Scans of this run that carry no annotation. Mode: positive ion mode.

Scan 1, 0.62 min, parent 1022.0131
> 20 % | 944.015 945.981 944.979 944.120 188.887 248.073 1001.988 790.027
≤ 20 % | 604.082 580.488 901.995 945.187 946.987 945.854 928.179

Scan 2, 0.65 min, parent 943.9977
> 20 % | 944.012 940.908 194.045
≤ 20 % | 789.680 743.803 107.964 879.251 648.678 726.915 817.029 654.643 807.556 773.610 464.049

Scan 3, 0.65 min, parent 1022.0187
> 20 % | 943.991 944.969 101.005 922.083 714.726 945.040 695.456 945.995 796.654 425.328 943.896
≤ 20 % | 863.663 838.060 997.262 580.737 991.124 717.282 949.604

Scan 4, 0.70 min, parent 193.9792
> 20 % | 114.091 104.927 134.950 107.030 105.005 132.909 132.939

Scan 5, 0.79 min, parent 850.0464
> 20 % | 807.997 809.025 807.878 388.990 431.958 517.820 320.921 693.998 482.977 569.838 682.682 529.870 583.974 171.063 729.224 500.726 808.082 276.979

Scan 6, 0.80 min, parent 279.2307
> 20 % | 193.083 221.913 208.110 182.912 149.019 162.974 175.919 180.082
≤ 20 % | 209.024 45.967

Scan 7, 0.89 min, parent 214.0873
> 20 % | 136.074 166.844 196.116 169.925 166.916 159.067 139.912 120.949 180.868

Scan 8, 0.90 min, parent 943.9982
> 20 % | 943.994 569.577 424.478 158.951 112.960 266.085 270.044 405.079 631.712 714.678 774.695 868.037
≤ 20 % | 107.964 649.525 685.446 630.752 654.007 522.906

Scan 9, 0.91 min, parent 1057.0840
> 20 % | 944.013 136.071 975.011 932.976 602.825 755.738 922.040 138.056 270.047 451.971 893.163 945.024 413.143
≤ 20 % | 286.023 897.964 881.400 189.139 678.175

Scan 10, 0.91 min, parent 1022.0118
> 20 % | 943.974 946.004 921.998 248.079 718.210 250.845 919.685 712.678 588.746 688.743 764.139 1002.946 699.351 941.763 687.699 815.562 944.970 693.002

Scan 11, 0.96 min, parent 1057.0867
> 20 % | 943.990 136.073 248.066
≤ 20 % | 902.024 157.010 683.295 944.959 483.165 740.826 944.264 945.015 790.010 790.072 972.886 105.060 430.520 860.507 1019.955

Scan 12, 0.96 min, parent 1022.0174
> 20 % | 944.003 472.514 248.062 682.853 753.710 791.000 678.647 154.093 995.930 1008.994 682.905 439.419 945.009 946.014 804.944 783.540 664.755 928.143

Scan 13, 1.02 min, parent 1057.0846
> 20 % | 136.071 943.985 139.010
≤ 20 % | 751.029 820.201 944.988 746.704 541.891 885.577 588.084 677.973 886.377 830.000 898.548 270.064 817.695 756.702 773.698

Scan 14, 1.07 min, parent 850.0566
> 20 % | 807.979 808.028 501.011 111.978 319.927 227.952 254.969 216.957 578.647 773.936 581.792 583.955 697.005 811.009 593.963 677.791 655.951 284.896

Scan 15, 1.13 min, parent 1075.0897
> 20 % | 154.097 708.683 157.047 772.624 607.726 157.085 790.961 695.750 717.676 791.616 943.995 156.064 184.098 935.689 1003.967 344.161 784.509 894.549

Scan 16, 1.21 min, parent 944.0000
> 20 % | 943.986 507.742 910.196
≤ 20 % | 489.842 669.006 705.734 941.439 450.482 498.496 739.520 609.754 614.176 552.782 633.774 496.188 579.778 439.111 829.782

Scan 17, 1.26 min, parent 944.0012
> 20 % | 944.006 114.088 685.670 132.982 539.710 503.017 892.913 161.008 814.937 611.688 887.888 580.790 735.866 914.043
≤ 20 % | 928.761 237.044 646.520 430.887

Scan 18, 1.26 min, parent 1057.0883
> 20 % | 943.988 187.064 136.072 278.937 547.567 942.111 655.448 562.984 183.027 720.959 945.976 720.094 935.585 945.001 1050.578 938.650 815.977 1039.961

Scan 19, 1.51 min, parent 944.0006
> 20 % | 902.000 569.838 808.319 259.044 586.733 683.706 434.759 829.983 470.863 657.952 734.091 602.639
≤ 20 % | 536.686 560.102 578.016

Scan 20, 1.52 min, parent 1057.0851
> 20 % | 944.001 945.008
≤ 20 % | 556.142 946.031 126.886 819.705 290.792 536.336 635.806 802.213 948.322 888.831 516.793 687.453 136.073 920.596 995.528 555.612

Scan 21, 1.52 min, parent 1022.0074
> 20 % | 943.989 252.171 571.868 100.999 551.776 685.738 945.019 999.683 947.015
≤ 20 % | 755.826 948.941 947.482 600.593

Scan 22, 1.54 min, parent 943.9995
> 20 % | 943.991 823.310 507.505 885.985 507.469
≤ 20 % | 537.613 608.074 897.326 786.272 783.907 682.749 591.739 447.892 167.933 537.535 537.484 537.682 635.018

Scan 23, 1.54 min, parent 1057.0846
> 20 % | 943.987 136.073 945.006 62.964 299.057 595.871 322.863 224.891 946.000 680.992 942.478 942.954 137.076 183.221
≤ 20 % | 941.506 995.965 786.121 944.091

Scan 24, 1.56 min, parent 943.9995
> 20 % | 943.994 943.987 628.774 527.920 933.693 783.718 129.061 902.009 610.030 700.557 597.792 923.975 565.698 755.098
≤ 20 % | 107.964 814.118 674.732 710.703

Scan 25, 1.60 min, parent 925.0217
> 20 % | 922.007 923.008
≤ 20 % | 789.994 677.988 565.963 453.945 790.989 563.986 678.990 341.929 676.997 454.947 197.221 869.656 431.962

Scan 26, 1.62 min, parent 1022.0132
> 20 % | 943.990
≤ 20 % | 945.002 172.054 944.152 1010.561 480.870 793.594 248.154 588.122 947.225 126.100 883.587

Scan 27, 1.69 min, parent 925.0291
> 20 % | 922.007 923.006
≤ 20 % | 789.990 677.970 565.955 321.927 453.950 566.943 545.959 657.973 675.983 566.972 173.986 925.023 790.990 431.949 563.966 678.981

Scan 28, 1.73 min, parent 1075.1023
> 20 % | 154.094 157.081 919.521 698.709 793.847 914.043 902.000 537.779 860.892
≤ 20 % | 291.077 321.927

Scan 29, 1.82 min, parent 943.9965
> 20 % | 943.997 610.767 363.861 464.900 528.812 751.667 498.497 656.733 736.600 451.996 476.529 901.988 923.521 301.198 676.714
≤ 20 % | 938.906 480.827 935.214

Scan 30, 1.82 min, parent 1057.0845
> 20 % | 943.995 799.189 945.000 136.072 139.045 752.169
≤ 20 % | 677.988 949.518 302.869 791.964 945.981 136.064 158.959 722.612 773.642 928.348 719.672 1021.926

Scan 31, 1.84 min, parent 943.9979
> 20 % | 943.997 730.670 797.749 617.668 363.243 817.717 107.962 395.482 703.747 372.028
≤ 20 % | 254.906 724.667 620.769 832.266 765.663 828.103 813.914 925.918

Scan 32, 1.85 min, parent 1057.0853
> 20 % | 943.987 136.073 944.975 717.218 789.987 706.739 978.102
≤ 20 % | 808.760 945.951 788.293 944.137 945.357 813.726 219.196 501.358 945.085 657.181 346.984

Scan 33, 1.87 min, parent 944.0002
> 20 % | 943.993 133.980 136.057 735.002 809.332 570.955 731.913 395.997 684.003 798.514 774.600 857.006
≤ 20 % | 742.668 698.656 904.009 666.049 820.645 689.720

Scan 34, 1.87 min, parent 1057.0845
> 20 % | 944.003 945.004 136.076 89.862 140.068 92.872 903.668
≤ 20 % | 943.296 946.003 476.742 476.829 949.094 338.846 785.133 522.241 885.535 943.859 754.857

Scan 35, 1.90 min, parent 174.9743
> 20 % | 156.965 120.938 159.084 138.950 118.068 85.119
≤ 20 % | 130.006

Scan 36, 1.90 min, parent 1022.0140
> 20 % | 943.990 564.543 761.346 657.723 418.875 944.992 493.320 724.839 900.721 703.748 870.983
≤ 20 % | 810.907 1001.943 930.047 660.671 1022.015 902.903

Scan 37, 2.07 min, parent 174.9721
> 20 % | 156.957 154.806 138.946 157.712
≤ 20 % | 122.315

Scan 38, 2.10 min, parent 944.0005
> 20 % | 944.001 530.804 498.470 545.552 329.239 442.478 576.800
≤ 20 % | 644.952 513.851 719.666 731.660 690.420 485.131 658.769 928.821 574.365 677.018 570.199

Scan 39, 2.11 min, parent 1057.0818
> 20 % | 136.072 944.001 137.069 114.028 132.086 616.417 138.072 879.185 909.115 946.012 477.320 527.645 792.568 640.748 656.691 945.050 994.968 705.681

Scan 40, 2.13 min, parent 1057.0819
> 20 % | 943.992 945.018 136.071 787.315 781.229 944.995 139.038 319.941 351.884
≤ 20 % | 946.002 995.954 923.376 659.183 945.957 645.867 1039.962 944.256 897.987

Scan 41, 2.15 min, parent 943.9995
> 20 % | 943.990 656.539 614.852 681.611 685.691 602.781 640.225 809.338
≤ 20 % | 349.815 201.081 451.492 901.970 928.239 670.747 606.540 801.362 804.589 760.704

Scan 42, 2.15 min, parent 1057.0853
> 20 % | 943.996 136.073 945.001
≤ 20 % | 658.672 138.049 984.480 208.064 898.668 589.108 943.853 137.066 582.719 1026.965 479.205 920.940 943.718 862.949 924.913

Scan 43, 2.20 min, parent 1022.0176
> 20 % | 943.978 597.013 533.872 428.889 944.996 907.963 944.086 825.596 944.033 204.030 944.947
≤ 20 % | 1001.092 732.705 911.589 783.773 92.036 869.797

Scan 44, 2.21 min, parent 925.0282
> 20 % | 922.010 923.009
≤ 20 % | 789.983 677.974 565.960 678.977 321.925 566.963 658.004 454.938 790.988 320.924 545.946 112.119 220.962 398.810 717.079 247.928

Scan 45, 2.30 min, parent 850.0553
> 20 % | 807.998 675.968 592.233 219.786 563.961 406.819 662.693 808.970 809.015 452.817 543.935 813.153 348.974 319.934 483.861 715.736 612.731
≤ 20 % | 275.085

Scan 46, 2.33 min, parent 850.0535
> 20 % | 807.994 288.813 694.023 608.781 431.945 218.931 809.009 257.924 543.968 810.002 236.961 750.701 808.964
≤ 20 % | 719.767 385.785 382.654

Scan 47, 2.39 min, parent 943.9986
> 20 % | 943.997 489.489
≤ 20 % | 744.747 830.504 327.673 874.729 480.582 587.066 903.985 731.692 662.749 452.940 595.851 666.783 930.059 835.611 760.720

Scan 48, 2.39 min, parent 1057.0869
> 20 % | 943.976 136.072 945.000 136.124 777.972 864.609
≤ 20 % | 513.197 1039.901 677.962 714.496 214.970 845.635 917.681 890.897 945.945 944.568 945.985 552.740

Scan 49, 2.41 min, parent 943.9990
> 20 % | 943.985 795.692
≤ 20 % | 754.742 532.640 712.688 442.491 700.219 651.982 819.106 538.578 829.982 885.499 386.935 922.855 691.723 226.946 903.195 766.621

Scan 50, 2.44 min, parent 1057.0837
> 20 % | 944.001 136.072 944.996 136.092
≤ 20 % | 137.073 452.948 945.357 834.772 1054.401 717.724 578.690 993.977 874.970 139.043 509.929 847.141 945.042 752.737

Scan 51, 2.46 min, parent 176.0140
> 20 % | 156.960 114.088 120.962 138.956 140.955

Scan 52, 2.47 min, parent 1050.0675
> 20 % | 129.050 826.757 943.996 1005.910 580.065 678.989
≤ 20 % | 154.091 324.234 583.666 984.742

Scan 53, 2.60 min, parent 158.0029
> 20 % | 133.977 115.968 151.826 97.062 136.941 143.965 101.947 106.988

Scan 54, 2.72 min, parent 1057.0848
> 20 % | 943.993 136.073 945.017 238.022 137.079 848.689 944.948
≤ 20 % | 945.960 212.901 480.225 771.773 524.874 977.940 608.792 666.948 643.684 834.049 1049.901

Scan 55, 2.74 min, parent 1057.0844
> 20 % | 943.986 136.073 944.991
≤ 20 % | 945.974 944.324 781.563 837.667 137.071 383.915 559.786 727.827 696.238 812.353 465.995 136.006 809.757 944.489 693.631

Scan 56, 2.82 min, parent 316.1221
> 20 % | 102.090 127.061 121.108 300.080 234.946 141.023 260.064 167.043 197.078 163.055 220.885 216.128 174.998 296.923 159.062 180.914 123.080 261.063

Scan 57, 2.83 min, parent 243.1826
> 20 % | 145.049 202.105 102.091 123.113 228.126
≤ 20 % | 99.044 85.064 124.123 192.043 58.922 203.110 194.950 206.917 123.075 128.110 101.945 125.097 160.897

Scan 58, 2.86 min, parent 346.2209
> 20 % | 102.091 145.049 162.078 103.098 193.965 282.907 123.124 187.061 128.107 155.051 164.135 195.025 263.035 299.939 217.931 326.061 122.966 128.122

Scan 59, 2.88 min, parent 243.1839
> 20 % | 102.090 123.114
≤ 20 % | 128.103 124.121 103.094 145.039 96.086 172.109 54.086 184.166 125.839 121.101 91.052 100.015 129.109 95.084 101.978 102.131

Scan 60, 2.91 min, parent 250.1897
> 20 % | 145.048 116.108 202.108 123.118 234.951 228.117 178.925 102.088 134.095 95.070 99.938 99.043 116.140 117.101 132.143 136.071
≤ 20 % | 145.075 194.911

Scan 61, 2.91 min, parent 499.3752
> 20 % | 184.166 116.106 123.112 257.969 254.969 305.138 450.254 142.122 333.816 399.285 216.977 302.198 397.154 348.993 117.107 293.019 327.922 203.110

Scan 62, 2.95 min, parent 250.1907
> 20 % | 102.091 116.105 123.116 128.103
≤ 20 % | 103.091 86.915 105.072 101.019 124.113 52.000 117.109 180.925 142.124 61.928 127.000 110.095 81.097 118.109

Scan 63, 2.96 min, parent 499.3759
> 20 % | 116.107 102.089 128.103 342.008 499.369 276.854 185.171 302.192 123.114 275.977 138.878 319.916 184.165 103.098 295.320 479.196 412.730 242.152

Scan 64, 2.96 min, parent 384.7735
> 20 % | 102.094 202.098 184.181 335.845 98.062 265.170 314.199 126.056 183.115 68.921 141.828 123.114 320.921 252.882 140.919 143.021 168.922 295.194

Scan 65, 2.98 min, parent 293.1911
> 20 % | 202.107 145.051 102.089 123.116 210.939 99.950 194.947 126.053 137.167
≤ 20 % | 268.166 203.113 91.059 234.958 103.090 257.962 193.139 95.084 143.092

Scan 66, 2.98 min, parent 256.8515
> 20 % | 102.090 145.049 202.106 175.095 123.111 128.106 184.174 214.763 102.906
≤ 20 % | 169.101 94.013 117.017 123.093 108.061 124.117 193.031 203.124 95.083

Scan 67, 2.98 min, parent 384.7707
> 20 % | 202.105 187.007 123.013 123.117 145.046 228.129 220.208 286.170 302.202 128.104 102.092 267.928 318.888 323.214 332.976 265.121 293.841
≤ 20 % | 127.917

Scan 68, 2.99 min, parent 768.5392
> 20 % | 768.538 467.349 202.107 579.073 291.926 156.845 302.197 102.092 184.168 252.908 328.809 128.950 527.073 572.730 185.163 584.748 324.227 385.267

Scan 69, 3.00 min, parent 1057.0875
> 20 % | 943.984 136.072 660.256 844.704 808.120 135.005 676.279 783.756 577.704
≤ 20 % | 446.848 943.528 81.086 382.862 652.612 803.521 757.961 683.201 944.993

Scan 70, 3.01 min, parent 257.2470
> 20 % | 102.090 80.891 123.112 176.093 202.102 175.098 48.979 144.067 145.068 196.950 111.881 126.060 95.081 132.068 236.955 65.964 199.127 211.043

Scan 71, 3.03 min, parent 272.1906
> 20 % | 145.051 185.147 123.117 246.134 102.108 116.106 146.113 188.032 115.038 270.221 165.026 270.116
≤ 20 % | 139.160 138.937 128.098

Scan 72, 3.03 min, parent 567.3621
> 20 % | 485.284 202.106 247.941 485.324 356.879 309.910 293.139 307.853 173.963 270.915 102.090 365.838 486.338 59.985 152.998 567.358 452.940 261.179

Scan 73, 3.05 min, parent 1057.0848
> 20 % | 136.071 943.981 945.008 943.997 916.886 813.801 945.971 786.785 272.112 761.670 885.849 945.060 584.768 684.711 640.844 771.712 788.741 620.799

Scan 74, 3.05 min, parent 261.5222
> 20 % | 116.105 168.922 217.084 102.089 219.076 103.094 218.943 115.029 202.109 99.047 145.073 159.894 97.008 101.019 182.927 161.074 145.045 216.942

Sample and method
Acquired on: maXis
Preparation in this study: Stock compounds (10 mM DMSO) pooled per row into methanol, diluted to 10 µM; Kinetex C18 column, 7 min water-acetonitrile gradient with 0.1% formic acid; Bruker maXis qTOF, positive ESI, data-dependent MS/MS.
Sample: run type: standard; dose: 10 µM; extract: methanol
Dataset: NIH Pharmacologically Active Library
